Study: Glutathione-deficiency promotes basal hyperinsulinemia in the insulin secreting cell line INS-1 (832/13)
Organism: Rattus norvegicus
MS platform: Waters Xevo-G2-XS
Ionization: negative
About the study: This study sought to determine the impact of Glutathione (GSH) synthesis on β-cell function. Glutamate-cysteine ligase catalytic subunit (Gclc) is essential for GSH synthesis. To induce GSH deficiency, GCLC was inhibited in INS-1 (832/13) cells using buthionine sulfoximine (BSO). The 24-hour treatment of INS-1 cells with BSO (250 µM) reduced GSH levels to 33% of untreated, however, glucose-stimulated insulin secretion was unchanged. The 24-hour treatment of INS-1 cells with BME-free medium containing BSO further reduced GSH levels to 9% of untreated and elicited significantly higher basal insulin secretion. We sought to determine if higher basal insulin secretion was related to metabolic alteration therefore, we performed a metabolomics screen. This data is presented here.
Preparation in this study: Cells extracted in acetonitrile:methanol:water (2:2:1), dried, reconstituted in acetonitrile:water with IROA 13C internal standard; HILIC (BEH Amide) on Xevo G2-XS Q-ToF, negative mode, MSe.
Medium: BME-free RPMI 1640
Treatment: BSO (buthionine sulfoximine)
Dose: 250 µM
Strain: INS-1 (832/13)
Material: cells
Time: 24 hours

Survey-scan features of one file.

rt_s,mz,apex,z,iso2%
310,469.528,1.1e5,-,-
310,634.040,1.6e6,-,-
310,552.035,1.2e6,-,-
310,470.033,7.9e5,-,-
310,1044.058,4.7e5,-,-
310,469.248,4.7e5,-,-
310,305.200,3.0e5,-,-
310,387.386,1.8e5,-,-
310,551.573,1.4e5,1,-
311,633.291,6.3e5,-,-
311,551.270,5.7e5,1,-
311,715.534,2.0e5,-,-
311,715.656,1.4e5,1,-
311,1112.045,1.1e5,1,-
311,715.043,1.1e7,1,4
311,633.037,1.1e7,-,-
311,551.034,1.0e7,-,-
311,797.043,6.4e6,1,4
311,1043.053,2.5e6,-,-
311,715.310,5.8e5,1,-
311,797.327,2.8e5,-,-
311,633.499,2.3e5,-,-
311,551.463,2.1e5,-,-
311,879.345,1.9e5,-,-
311,471.033,1.3e5,-,-
312,879.048,4.9e6,1,4
312,961.052,3.5e6,1,5
312,1125.057,1.5e6,1,6
312,635.040,3.3e5,1,-
312,553.036,2.1e5,-,-
312,961.363,1.3e5,-,-
312,1045.058,1.4e5,1,-
313,387.028,9.0e6,-,-
314,985.012,4.9e5,1,6
314,1067.015,4.6e5,1,-
314,903.007,4.9e5,1,5
314,821.006,4.2e5,1,4
314,738.999,3.7e5,1,4
315,141.016,2.7e6,1,-
315,656.996,2.6e5,1,4
315,888.990,1.7e5,1,6
315,806.987,1.5e5,1,5
315,574.991,1.4e5,1,10
315,724.983,1.3e5,1,4
319,281.110,1.3e5,-,-
319,281.106,1.2e5,1,5
324,237.090,3.0e5,1,-
330,259.090,5.5e5,1,1
330,118.049,3.4e5,1,1
330,200.053,1.0e5,1,-
332,245.044,1.1e6,-,-
333,196.028,1.0e5,-,-
334,286.061,1.1e6,1,3
335,281.106,1.5e5,-,-
335,281.110,1.5e5,-,-
335,172.034,1.1e5,2,-
335,367.061,9.1e4,1,8
338,195.050,1.0e6,1,1
340,216.100,1.2e5,-,-
345,286.061,3.3e6,1,6
345,166.017,1.6e6,1,3
345,595.111,5.3e5,1,9
347,193.063,1.2e5,1,-
350,313.113,2.7e6,1,1
350,237.090,1.8e5,-,-
351,145.062,3.1e6,1,1
351,127.051,1.1e6,-,-
351,128.035,2.4e5,1,-
351,265.083,1.8e5,1,2
351,109.039,1.0e5,1,-
359,122.070,1.3e5,1,-
359,280.101,1.3e5,1,-
360,313.113,2.0e5,1,-
361,423.164,1.1e5,1,3
361,154.060,9.5e4,1,-
361,272.086,1.8e5,1,-
361,302.102,2.5e5,1,2
362,242.082,2.5e6,1,-
362,316.116,1.6e6,1,1
362,256.096,1.4e5,1,-
362,428.108,1.2e5,1,3
362,171.006,9.9e4,1,-
363,280.105,1.6e6,1,1
363,160.062,5.6e5,1,1
364,343.114,1.3e5,1,2
369,179.055,2.3e5,1,1
372,214.049,2.6e6,1,1
372,451.087,5.2e5,1,2
378,590.237,1.7e5,-,-
378,568.205,9.3e4,1,-
378,237.090,9.1e4,-,-
378,416.144,2.2e5,1,2
378,389.125,1.5e5,-,-
378,591.247,1.2e5,1,5
378,415.142,1.1e5,-,-
378,413.171,3.8e5,-,-
378,412.165,2.0e5,-,-
378,353.150,1.8e5,1,2
378,352.146,1.1e5,-,-
380,266.087,3.5e5,1,2
382,288.091,1.4e5,1,-
382,146.047,3.2e6,1,1
382,315.081,2.3e5,1,2
383,128.034,1.7e6,1,-
383,102.055,7.4e5,1,-
383,445.157,4.8e5,1,2
383,264.110,1.5e5,1,-
384,308.101,1.7e6,1,1
384,188.058,4.2e5,1,-
384,170.046,1.5e5,1,1
384,145.061,9.1e4,-,-
384,307.116,2.5e6,-,-
384,187.073,1.1e6,-,-
384,180.088,1.2e5,1,1
385,231.063,3.0e5,1,1
388,294.082,1.3e5,1,2
388,261.071,2.5e5,1,-
388,132.029,1.7e6,1,1
388,88.039,1.6e5,1,1
388,287.049,1.4e5,1,-
391,387.048,1.3e5,1,2
393,115.003,1.8e5,1,1
393,133.014,6.3e5,1,1
394,376.102,1.4e6,1,2
394,256.060,1.2e5,1,1
402,308.100,5.8e5,1,2
413,346.056,1.7e5,1,2
419,440.130,9.7e5,1,2
419,477.188,1.2e5,1,-
419,294.082,1.0e5,1,-
420,540.054,6.8e5,1,2
420,174.937,3.3e5,-,-
421,558.065,1.5e5,1,3
421,96.960,1.7e6,-,-
421,194.928,3.8e5,-,-
421,98.956,1.1e5,-,-
422,282.030,9.8e4,-,-
423,302.532,2.1e5,1,-
423,402.995,4.7e5,1,2
423,684.051,4.4e5,1,6
423,628.057,1.8e5,1,3
424,300.039,9.2e5,1,4
424,503.117,1.1e5,1,6
424,606.079,5.1e6,1,12
424,606.320,9.1e5,-,-
424,606.640,2.3e5,-,-
424,607.655,1.1e5,-,-
424,607.538,1.0e5,-,-
424,607.812,9.1e4,-,-
426,238.891,1.8e6,-,-
426,420.995,9.5e5,1,3
427,647.064,3.4e5,1,4
427,323.027,1.2e6,1,1
427,401.005,9.8e4,1,-
427,382.995,9.4e4,1,-
428,428.028,1.3e5,1,-
428,294.083,9.2e4,1,3
428,291.084,7.7e5,-,-
429,420.996,1.6e5,-,-
430,238.894,2.4e6,-,-
430,600.313,2.1e5,1,4
430,236.901,2.2e5,-,-
431,414.846,5.3e5,1,4
431,194.946,1.7e5,-,-
431,334.880,1.2e5,-,-
431,78.959,8.0e5,-,-
431,278.951,9.2e4,-,-
431,176.934,1.1e6,1,1
431,613.138,3.4e5,1,4
431,158.924,2.1e5,-,-
432,291.084,1.7e5,-,-
433,239.049,1.0e5,-,-
434,308.098,1.9e5,1,2
436,402.994,1.3e5,1,2
439,565.048,4.2e5,-,-
439,604.059,2.1e5,1,-
439,303.083,1.4e5,1,2
441,351.103,1.5e5,1,2
441,236.904,1.1e5,-,-
443,259.024,9.1e4,-,-
444,606.074,1.1e5,1,4
445,588.075,1.3e5,1,4
445,426.024,3.2e6,1,2
445,426.229,2.8e5,1,-
448,168.042,4.7e5,1,1
448,294.082,2.2e5,1,2
448,242.079,1.6e5,1,-
453,762.364,8.6e4,1,8
453,261.074,4.7e5,-,-
457,191.020,1.5e6,1,-
457,111.008,2.2e5,-,-
458,402.996,1.3e6,1,2
458,196.975,8.8e4,1,5
465,259.024,9.4e4,1,-
465,425.080,6.6e5,-,-
466,944.455,8.7e4,3,-
467,852.743,1.1e5,3,-
467,480.981,1.3e5,1,-
467,495.955,1.2e5,1,3
467,371.929,9.5e4,1,-
468,426.022,4.4e5,1,2
468,238.891,1.6e5,-,-
468,527.970,1.3e5,1,-
468,506.329,1.3e5,1,-
468,506.508,1.1e5,-,-
468,408.011,9.6e4,-,-
468,505.992,4.0e6,1,3
468,506.213,4.6e5,1,-
469,338.988,4.9e5,1,1
469,579.028,5.0e5,1,3
469,423.126,5.0e5,1,-
469,409.111,2.0e5,1,3
469,405.116,1.4e5,1,3
470,425.080,1.3e5,-,-
471,173.104,3.9e5,1,-
471,906.759,2.6e5,3,-
471,131.082,1.8e5,1,-
472,302.053,3.0e6,1,2
472,320.064,2.0e6,1,1
472,240.050,1.0e6,1,1
472,110.024,1.6e5,-,-
472,447.944,1.2e5,1,34
472,284.042,1.2e5,1,-
473,328.047,1.3e5,1,2
474,791.370,1.1e5,3,-
474,1187.560,1.8e5,2,-
474,791.364,1.2e5,3,-
474,587.132,9.8e4,1,11
476,503.972,2.5e5,-,-
476,318.857,1.8e5,-,-
476,238.891,1.2e5,-,-
476,313.925,9.8e4,-,-
476,482.964,4.0e6,1,4
476,483.184,3.6e5,-,-
476,524.916,1.3e5,1,6
476,483.468,1.0e5,-,-
476,402.996,3.2e5,1,2
477,298.912,2.2e5,1,2
479,611.144,1.5e5,1,11
480,307.149,1.6e5,-,-
480,145.098,1.5e6,1,-
480,481.976,2.2e5,-,-
482,449.106,7.4e5,1,2
482,521.983,1.4e5,1,2
484,136.963,3.6e5,1,1
573,172.958,3.1e5,-,-
573,154.946,9.8e4,-,-
574,232.925,1.2e5,-,-
582,337.204,1.7e5,1,-
582,311.167,1.3e5,1,5
583,325.184,1.7e6,1,5
583,381.230,9.9e4,1,-
583,339.200,3.8e5,1,4
585,255.232,3.7e5,-,-
585,281.247,1.4e5,1,-
605,76.969,2.3e5,-,-
605,119.017,1.5e5,-,-
605,94.980,6.2e5,-,-
605,196.992,1.6e5,1,6
605,172.958,2.1e5,-,-
613,255.232,3.0e5,-,-
626,255.235,2.0e5,-,-
656,255.235,2.1e5,-,-
660,255.232,2.0e5,-,-
669,255.235,2.1e5,-,-
677,255.232,2.2e5,-,-
684,255.235,2.1e5,-,-
699,255.232,2.2e5,-,-
701,255.235,2.3e5,-,-
709,255.232,2.4e5,-,-
714,255.235,2.4e5,-,-
